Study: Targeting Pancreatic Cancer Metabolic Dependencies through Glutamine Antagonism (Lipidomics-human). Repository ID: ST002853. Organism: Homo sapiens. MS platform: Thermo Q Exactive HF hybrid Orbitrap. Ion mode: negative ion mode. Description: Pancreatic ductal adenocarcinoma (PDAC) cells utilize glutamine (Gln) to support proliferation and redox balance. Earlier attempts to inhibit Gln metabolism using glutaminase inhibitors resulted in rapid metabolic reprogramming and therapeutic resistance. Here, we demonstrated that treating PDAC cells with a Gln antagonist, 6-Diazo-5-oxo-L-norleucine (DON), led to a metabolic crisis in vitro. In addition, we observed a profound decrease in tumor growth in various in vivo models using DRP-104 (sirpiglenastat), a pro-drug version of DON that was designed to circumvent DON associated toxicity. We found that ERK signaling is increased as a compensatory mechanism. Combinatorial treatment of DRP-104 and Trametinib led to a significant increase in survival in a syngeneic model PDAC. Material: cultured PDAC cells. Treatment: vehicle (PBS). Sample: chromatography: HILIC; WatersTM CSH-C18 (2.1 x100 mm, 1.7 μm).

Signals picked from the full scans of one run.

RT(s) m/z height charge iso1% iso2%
37 210.0773 6.7e4 - - -
37 212.0930 5.8e4 - - -
37 214.0731 5.7e4 - - -
37 187.0612 5.4e4 - - -
37 149.0453 5.3e4 - - -
37 161.0462 5.3e4 - - -
37 200.0928 5.3e4 - - -
37 158.0717 5.1e4 - - -
37 174.0780 4.9e4 - - -
37 228.0879 4.8e4 - - -
37 77.7758 4.8e4 - - -
37 201.0770 4.8e4 - - -
37 184.0623 4.8e4 - - -
37 211.0726 4.7e4 - - -
37 183.0663 4.7e4 - - -
37 77.7872 4.6e4 - - -
37 121.5071 4.5e4 - - -
37 116.0240 4.4e4 - - -
37 230.1035 4.2e4 - - -
37 237.0883 4.2e4 - - -
37 77.7418 4.1e4 - - -
37 165.0775 4.1e4 - - -
37 160.0500 3.9e4 - - -
37 156.0561 3.8e4 - - -
37 203.0925 3.7e4 - - -
37 191.0926 3.7e4 - - -
37 161.0827 3.7e4 - - -
37 243.0986 3.6e4 - - -
37 169.0511 3.6e4 - - -
37 121.4618 3.6e4 - - -
37 242.1038 3.5e4 - - -
37 255.0988 3.5e4 - - -
37 158.0455 3.5e4 - - -
37 161.0815 3.5e4 - - -
37 252.0990 3.3e4 - - -
37 164.0823 3.3e4 - - -
37 196.0614 3.3e4 - - -
37 223.0724 3.2e4 - - -
37 146.0352 3.2e4 - - -
37 486.0275 3.2e4 - - -
37 229.0831 3.1e4 - - -
37 199.0725 3.1e4 - - -
37 188.0936 3.0e4 - - -
37 201.0891 3.0e4 - - -
37 77.7521 3.0e4 - - -
37 121.5502 2.9e4 - - -
37 77.7751 2.8e4 - - -
37 266.1150 2.8e4 - - -
37 218.1035 2.7e4 - - -
37 167.0559 2.6e4 - - -
37 188.0574 2.6e4 - - -
37 174.0656 2.5e4 - - -
37 224.0927 2.5e4 - - -
37 238.0841 2.5e4 - - -
37 142.0404 2.4e4 - - -
37 257.1145 2.4e4 - - -
37 251.1039 2.4e4 - - -
37 200.0573 2.4e4 - - -
37 135.0668 2.3e4 - - -
37 151.0608 2.3e4 - - -
37 189.0889 2.3e4 - - -
37 232.0830 2.3e4 - - -
37 241.0828 2.2e4 - - -
37 77.7301 2.2e4 - - -
37 227.1036 2.1e4 - - -
37 176.0819 2.0e4 - - -
37 253.1198 2.0e4 - - -
37 196.9354 2.0e4 - - -
37 486.2027 2.0e4 - - -
37 264.0993 2.0e4 - - -
37 117.0443 2.0e4 - - -
37 249.0885 1.9e4 - - -
37 180.0768 1.9e4 - - -
37 77.7813 1.9e4 - - -
37 181.0509 1.9e4 - - -
37 155.0345 1.8e4 - - -
37 240.0879 1.8e4 - - -
37 187.0735 1.8e4 - - -
37 217.0722 1.8e4 - - -
37 220.1468 1.8e4 - - -
38 108.0190 9.6e4 - - -
38 83.0376 2.0e4 - - -
38 94.0396 2.0e4 - - -
41 177.0775 1.1e5 - - -
41 82.0286 1.1e5 - - -
41 68.0130 1.0e5 - - -
41 96.0552 9.7e4 - - -
41 107.0241 7.0e4 - - -
41 138.0659 6.5e4 - - -
41 185.0817 4.7e4 - - -
41 121.5271 4.4e4 - - -
41 121.4829 4.2e4 - - -
41 162.0780 3.6e4 - - -
41 135.0547 3.6e4 - - -
41 111.0552 3.2e4 - - -
41 117.0194 3.1e4 - - -
41 173.0462 3.0e4 - - -
41 93.0080 2.6e4 - - -
41 77.7858 2.5e4 - - -
41 166.0612 2.5e4 - - -
41 188.0562 2.1e4 - - -
41 67.0289 2.0e4 - - -
41 120.0193 1.9e4 - - -
41 133.0400 1.9e4 - - -
42 106.0600 1.1e5 1 9 -
42 172.0622 6.0e4 - - -
42 169.0973 5.5e4 - - -
42 143.1070 3.0e4 - - -
42 165.0768 3.0e4 - - -
42 158.0467 2.7e4 - - -
42 134.0716 2.5e4 - - -
42 160.0624 2.2e4 - - -
42 98.0345 1.9e4 - - -
44 162.9592 8.6e4 - - -
44 77.7530 4.7e4 - - -
44 121.5282 4.2e4 - - -
44 121.4852 3.9e4 - - -
44 154.9465 3.7e4 - - -
44 77.7756 3.7e4 - - -
44 111.0552 2.7e4 - - -
44 237.0893 2.5e4 - - -
44 121.5505 2.4e4 - - -
44 180.9567 2.2e4 - - -
44 100.9846 2.1e4 - - -
44 158.0708 2.1e4 - - -
45 119.0236 2.6e4 - - -
45 77.7867 2.1e4 - - -
45 486.0210 2.1e4 - - -
45 191.0935 1.9e4 - - -
46 107.0549 7.4e4 - - -
46 175.0617 7.2e4 - - -
46 107.0240 3.6e4 - - -
46 121.5294 3.5e4 - - -
46 204.0888 3.1e4 - - -
46 214.0732 2.7e4 - - -
46 174.0769 2.5e4 - - -
46 132.0826 2.3e4 - - -
46 111.0188 2.0e4 - - -
46 173.0463 1.9e4 - - -
47 149.0462 4.8e4 - - -
47 77.7763 3.3e4 - - -
47 94.9959 3.2e4 - - -
47 84.0191 2.7e4 - - -
47 126.9040 2.5e4 - - -
49 77.7535 2.5e4 - - -
49 113.0540 2.4e4 - - -
50 108.0192 4.4e4 - - -
50 112.0291 3.5e4 - - -
50 121.5275 2.3e4 - - -
52 82.0286 6.3e4 - - -
52 173.0826 3.1e4 - - -
52 91.0053 3.0e4 - - -
52 146.0717 2.8e4 - - -
52 107.9331 2.3e4 - - -
52 77.7522 2.1e4 - - -
52 187.0624 1.9e4 - - -
53 107.0554 6.3e4 - - -
53 162.0666 4.0e4 - - -
53 121.5297 3.9e4 - - -
53 107.0243 3.4e4 - - -
53 108.0555 3.3e4 - - -
53 91.0368 3.1e4 - - -
53 184.0613 3.1e4 - - -
53 94.9963 3.0e4 - - -
53 112.0721 2.6e4 - - -
53 121.5075 2.6e4 - - -
53 201.0779 2.3e4 - - -
56 121.0281 2.8e4 - - -
56 167.0569 2.0e4 - - -
57 116.9333 4.6e4 - - -
58 157.1225 1.1e5 - - -
58 114.9350 7.5e4 - - -
61 157.1223 1.0e5 1 7 -
61 106.0199 9.0e4 - - -
61 121.4863 2.4e4 - - -
62 169.0973 5.9e4 - - -
62 179.0558 2.1e4 - - -
64 148.0507 9.1e4 - - -
64 121.5295 2.4e4 - - -
65 77.7769 2.0e4 - - -
66 106.0593 8.8e4 1 5 -
66 156.9421 6.7e4 - - -
66 121.0282 3.6e4 - - -
66 125.8986 2.9e4 - - -
66 112.0716 2.7e4 - - -
66 121.4870 1.9e4 - - -
68 114.9350 9.8e4 - - -
68 93.0176 2.4e4 - - -
68 112.0294 2.0e4 - - -
69 159.0668 1.1e5 - - -
69 175.0617 5.2e4 - - -
69 128.0339 4.6e4 - - -
69 189.0772 4.4e4 - - -
69 198.0780 4.0e4 - - -
69 121.5313 3.5e4 - - -
69 121.4883 3.4e4 - - -
69 134.0715 2.3e4 - - -
69 134.0465 2.2e4 - - -
69 111.0552 2.1e4 - - -
69 121.5098 1.9e4 - - -
73 170.9959 2.4e4 - - -
73 77.7554 1.9e4 - - -
75 156.9422 8.7e4 - - -
75 189.0777 2.7e4 - - -
75 121.5304 2.4e4 - - -
76 121.5105 2.3e4 - - -
77 108.0555 1.8e4 - - -
81 77.7773 1.8e4 - - -
83 106.0594 1.2e5 1 5 23
83 122.0347 7.7e4 - - -
83 107.0549 5.6e4 - - -
83 82.0286 4.5e4 - - -
83 121.5325 3.2e4 - - -
83 148.0621 1.9e4 - - -
84 112.9843 3.0e4 - - -
84 121.0281 2.3e4 - - -
86 68.0130 3.2e4 - - -
87 121.5336 2.6e4 - - -
88 175.0617 5.6e4 - - -
88 188.9388 3.1e4 - - -
88 121.4892 2.9e4 - - -
88 77.7559 2.6e4 - - -
88 114.0548 2.0e4 - - -
90 162.9591 8.6e4 - - -
90 157.1223 8.3e4 - - -
90 169.0972 6.3e4 - - -
90 116.9332 4.9e4 - - -
90 162.0661 4.0e4 - - -
90 94.9625 3.6e4 - - -
90 107.9328 3.2e4 - - -
90 180.9575 2.0e4 - - -
90 167.0568 2.0e4 - - -
90 77.7437 1.9e4 - - -
91 106.0601 7.9e4 - - -
91 146.0707 4.5e4 - - -
91 189.0771 4.4e4 - - -
91 107.0556 3.7e4 - - -
91 121.4906 3.2e4 - - -
91 187.0621 2.8e4 - - -
91 183.0662 2.7e4 - - -
91 94.9965 2.6e4 - - -
91 121.5118 2.4e4 - - -
91 91.0369 2.2e4 - - -
91 258.9199 2.1e4 - - -
91 201.0776 1.9e4 - - -
91 77.7903 1.9e4 - - -
91 168.0495 1.8e4 - - -
92 147.0664 1.1e5 - - -
92 107.0149 6.3e4 - - -
92 190.0728 5.2e4 - - -
92 200.0935 3.7e4 - - -
92 173.0822 3.7e4 - - -
92 121.5345 3.2e4 - - -
92 77.7566 3.0e4 - - -
92 91.0050 2.7e4 - - -
92 77.7794 2.7e4 - - -
92 196.0621 2.3e4 - - -
92 174.0770 2.2e4 - - -
92 119.0235 2.0e4 - - -
97 138.0663 3.2e4 - - -
97 94.9959 3.2e4 - - -
97 121.0283 2.8e4 - - -
99 184.0623 2.7e4 - - -
101 128.0345 1.9e4 - - -
102 169.0972 5.5e4 1 10 -
102 77.7549 2.9e4 - - -
102 146.9653 2.8e4 - - -
102 121.4880 2.6e4 - - -
102 77.7775 2.5e4 - - -
102 210.0781 2.5e4 - - -
102 77.7887 2.1e4 - - -
102 198.9530 2.1e4 - - -
102 77.7434 2.0e4 - - -
102 121.4655 1.9e4 - - -
103 106.0203 1.1e5 - - -
103 114.9355 4.9e4 - - -
103 94.9629 3.3e4 - - -
105 162.9594 4.6e4 - - -
105 121.4882 2.6e4 - - -
105 107.9330 2.4e4 - - -
105 108.0556 2.3e4 - - -
105 167.0562 1.9e4 - - -
106 107.0152 4.8e4 - - -
106 107.0242 2.1e4 - - -
108 77.7769 2.0e4 - - -
109 121.5314 2.6e4 - - -
109 121.0283 2.2e4 - - -
112 147.0663 1.0e5 - - -
112 122.0346 9.7e4 - - -
112 172.0623 8.1e4 - - -
112 198.0779 7.3e4 - - -
112 175.0617 7.1e4 - - -
112 189.0773 6.3e4 - - -
112 107.0549 6.3e4 - - -
112 162.0665 4.8e4 - - -
112 146.0714 4.3e4 - - -
112 173.0824 4.2e4 - - -
112 121.0394 3.9e4 - - -
112 200.0938 3.7e4 - - -
112 214.0722 3.4e4 - - -
112 116.0239 3.2e4 - - -
112 94.9959 3.2e4 - - -
112 161.0826 3.0e4 - - -
112 174.0773 2.9e4 - - -
112 196.0625 2.5e4 - - -
112 162.0780 2.5e4 - - -
112 107.0158 2.4e4 - - -
112 188.0561 2.4e4 - - -
112 77.7776 2.3e4 - - -
112 117.0195 2.2e4 - - -
112 161.0463 2.2e4 - - -
112 146.0342 2.1e4 - - -
112 201.0882 2.1e4 - - -
112 173.0463 1.9e4 - - -
112 132.0827 1.8e4 - - -
112 206.0467 1.8e4 - - -
113 108.0190 5.8e4 - - -
113 107.0242 3.1e4 - - -
113 121.5319 2.3e4 - - -
113 202.0731 2.1e4 - - -
114 106.0198 9.5e4 - - -
114 134.0463 2.0e4 - - -
116 157.1222 6.1e4 - - -
116 125.8985 2.8e4 - - -
117 121.5301 2.8e4 - - -
117 77.7765 2.3e4 - - -
118 74.9926 4.8e4 - - -
120 105.9347 9.5e4 - - -
120 169.0974 6.2e4 - - -
120 256.2359 2.0e4 - - -
123 106.0595 7.5e4 - - -
123 147.0666 5.8e4 - - -
127 122.0346 8.7e4 - - -
127 68.0129 5.6e4 - - -
127 190.0728 2.9e4 - - -
127 160.0624 2.2e4 - - -
128 112.9845 3.6e4 - - -
128 188.9386 3.4e4 - - -
128 146.9642 2.3e4 - - -
128 114.9366 1.9e4 - - -
129 156.9422 9.0e4 - - -
129 94.9626 3.3e4 - - -
132 154.9459 5.3e4 - - -
132 107.9330 2.5e4 - - -
133 122.0346 7.1e4 - - -
133 170.9962 3.2e4 - - -
135 173.0826 3.2e4 - - -
136 671.4452 4.2e4 - - -
136 698.4671 3.6e4 - - -
136 684.4530 2.7e4 - - -
137 119.0603 3.0e4 - - -
137 581.3693 2.1e4 2 62 -
137 187.0620 2.1e4 - - -
139 699.4743 4.7e4 2 79 -
139 121.4844 3.0e4 - - -
139 91.0368 2.8e4 - - -
141 889.5770 7.9e4 - - -
141 719.4831 6.9e4 - - -
141 819.5148 4.1e4 - - -
141 465.3025 2.7e4 - - -
141 567.3524 2.6e4 2 79 -
141 799.5470 2.6e4 - - -
141 94.9964 2.6e4 - - -
141 712.4833 2.5e4 2 61 -
142 685.4609 5.2e4 2 74 -
142 125.8988 3.9e4 - - -
142 859.5297 3.6e4 - - -
142 91.0050 3.4e4 - - -
142 179.0551 2.7e4 - - -
142 797.5311 2.1e4 - - -
144 77.7761 1.2e5 - - -
144 121.5077 9.1e4 - - -
144 732.4783 8.5e4 - - -
144 77.7529 6.3e4 - - -
144 95.0236 5.7e4 - - -
144 393.7667 4.8e4 - - -
144 717.4667 4.2e4 - - -
144 515.3280 3.5e4 - - -
144 726.5417 2.8e4 - - -
144 93.0175 2.7e4 - - -
145 697.2879 8.8e4 1 52 -
145 77.7535 8.6e4 - - -
145 162.0658 4.6e4 - - -
145 91.0363 3.8e4 - - -
145 108.0190 3.4e4 - - -
145 243.0988 2.4e4 - - -
147 381.2450 1.1e5 - - -
147 393.3722 1.0e5 - - -
147 172.0616 9.5e4 - - -
147 673.4778 7.6e4 - - -
147 121.5418 7.1e4 - - -
147 564.5332 6.4e4 - - -
147 237.0883 6.2e4 - - -
147 749.5276 6.2e4 - - -
147 771.5147 6.1e4 - - -
147 723.5131 5.9e4 - - -
147 214.0724 5.7e4 - - -
147 255.0994 5.3e4 - - -
147 365.7361 4.3e4 - - -
147 297.2785 4.2e4 - - -
